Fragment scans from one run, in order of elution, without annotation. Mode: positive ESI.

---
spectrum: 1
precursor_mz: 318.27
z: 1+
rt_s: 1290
mzs: [190.1779, 220.2738, 233.0248, 237.1737, 238.0163, 258.9572, 260.1300, 272.0505, 274.1943, 282.0223, 290.2267, 290.9721, 300.1581, 301.2065]
intensities: [7, 6, 4, 7, 4, 6, 5, 18, 6, 17, 9, 5, 100, 19]

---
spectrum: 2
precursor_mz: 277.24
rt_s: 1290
mzs: [88.8808, 133.0494, 149.1739, 150.9388, 171.0319, 189.0570, 195.2227, 203.1413, 207.0999, 215.0476, 217.0632, 221.1160, 230.9942, 232.2660, 233.0195, 235.0604, 241.0950, 249.0777, 259.1056]
intensities: [9, 23, 4, 72, 10, 6, 4, 4, 6, 7, 8, 8, 19, 7, 8, 13, 7, 6, 100]

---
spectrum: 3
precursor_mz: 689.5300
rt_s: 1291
mzs: [288.2091, 335.2766, 357.0349, 368.4366, 373.0502, 379.1091, 422.2158, 428.3659, 472.9218, 480.1227, 499.3752, 506.3244, 517.5787, 526.4017, 535.3781, 551.3920, 561.3453, 582.0644, 585.1466, 589.2162, 601.3617, 607.2727, 609.1546, 611.0685, 616.0362, 626.2777, 632.1597, 634.6800, 635.7068, 642.2847, 648.4415, 653.2136, 653.7348, 671.1456, 672.1595, 679.9943]
intensities: [5, 5, 7, 9, 11, 18, 9, 5, 8, 6, 5, 11, 7, 7, 13, 7, 45, 8, 11, 5, 7, 8, 12, 10, 8, 6, 18, 9, 7, 7, 5, 12, 9, 100, 29, 41]

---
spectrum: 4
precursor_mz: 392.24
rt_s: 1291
mzs: [149.0233, 150.1096, 166.9870, 226.2220, 257.3211, 260.9965, 262.0067, 265.1165, 272.2716, 275.0855, 279.1004, 280.0039, 297.2640, 300.3402, 309.3193, 312.0734, 314.9831, 317.0024, 318.2625, 320.0966, 331.8994, 335.8401, 338.8106, 344.8050, 346.2350, 347.2741, 348.2608, 350.1484, 356.3418, 364.1327, 373.6666, 374.1797, 375.1263]
intensities: [28, 13, 6, 4, 5, 6, 7, 6, 7, 4, 7, 4, 100, 7, 5, 5, 74, 5, 5, 10, 5, 5, 5, 5, 20, 23, 6, 7, 16, 6, 15, 96, 40]

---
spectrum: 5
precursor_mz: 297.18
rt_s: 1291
mzs: [136.9951, 171.2215, 183.1874, 185.0205, 197.1236, 209.1344, 210.9863, 213.0115, 215.0265, 225.1126, 227.1211, 229.0184, 235.1722, 236.1950, 237.2101, 239.1913, 241.0957, 243.1698, 251.0786, 253.0915, 255.1814, 261.0550, 265.0706, 269.1098, 279.1314, 280.1792]
intensities: [4, 5, 6, 5, 7, 5, 17, 5, 6, 43, 4, 5, 5, 4, 16, 19, 31, 10, 30, 19, 16, 18, 8, 33, 100, 9]

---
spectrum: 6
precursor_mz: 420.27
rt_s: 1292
mzs: [237.1397, 297.1607, 315.1523, 360.1714, 366.2054, 374.1853, 375.2106, 376.2088, 377.3015, 378.9923, 384.1823, 385.1617, 391.9614, 392.6710, 402.1458, 403.0338, 411.4925]
intensities: [6, 31, 16, 8, 9, 15, 13, 16, 15, 6, 9, 12, 10, 4, 100, 32, 9]

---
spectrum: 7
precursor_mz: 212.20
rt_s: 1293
mzs: [82.8965, 130.0662, 155.9979, 194.0156]
intensities: [14, 100, 8, 8]

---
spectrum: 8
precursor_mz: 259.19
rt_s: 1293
mzs: [195.2273, 199.9937, 201.0601, 213.0284, 214.0084, 215.1157, 217.0952, 218.0130, 231.1695, 239.0623, 241.0238, 242.2319]
intensities: [4, 6, 10, 5, 5, 9, 13, 5, 7, 9, 100, 12]

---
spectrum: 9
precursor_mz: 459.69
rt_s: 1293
mzs: [241.1779, 255.0112, 275.2845, 313.0511, 331.1771, 332.3848, 397.1028, 398.2378, 399.2839, 402.2520, 413.1570, 414.3896, 415.3134, 417.1891, 423.1219, 441.1723, 442.2007]
intensities: [6, 6, 4, 9, 10, 7, 7, 4, 6, 4, 15, 9, 10, 5, 27, 100, 24]

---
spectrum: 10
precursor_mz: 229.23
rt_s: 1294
mzs: [130.0578, 150.8903, 156.0161, 193.1288, 197.0759, 211.0910]
intensities: [100, 11, 17, 4, 9, 28]

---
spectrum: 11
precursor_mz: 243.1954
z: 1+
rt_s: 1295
mzs: [187.2136, 189.0756, 197.0521, 201.1062, 207.0367, 215.0884, 225.0497, 226.1002]
intensities: [4, 13, 7, 5, 82, 7, 100, 5]

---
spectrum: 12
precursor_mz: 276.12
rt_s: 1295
mzs: [160.1194, 169.9343, 185.8680, 188.1175, 204.0742, 212.1003, 216.1186, 217.0238, 218.2318, 229.2768, 230.2031, 231.1936, 232.2513, 233.1451, 234.0586, 234.8928, 240.1984, 248.0833, 257.2127, 258.0798, 261.0593]
intensities: [4, 4, 6, 5, 5, 5, 14, 7, 6, 7, 30, 6, 4, 14, 17, 9, 5, 28, 10, 100, 10]

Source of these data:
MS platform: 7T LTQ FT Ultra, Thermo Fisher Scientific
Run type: pooled QC
Method: reverse phase LC, positive ESI, FT-ICR
Data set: MetaboLights MTBLS281 - GNPS Sponge exhalent seawater contains a unique chemical profile of dissolved organic matter
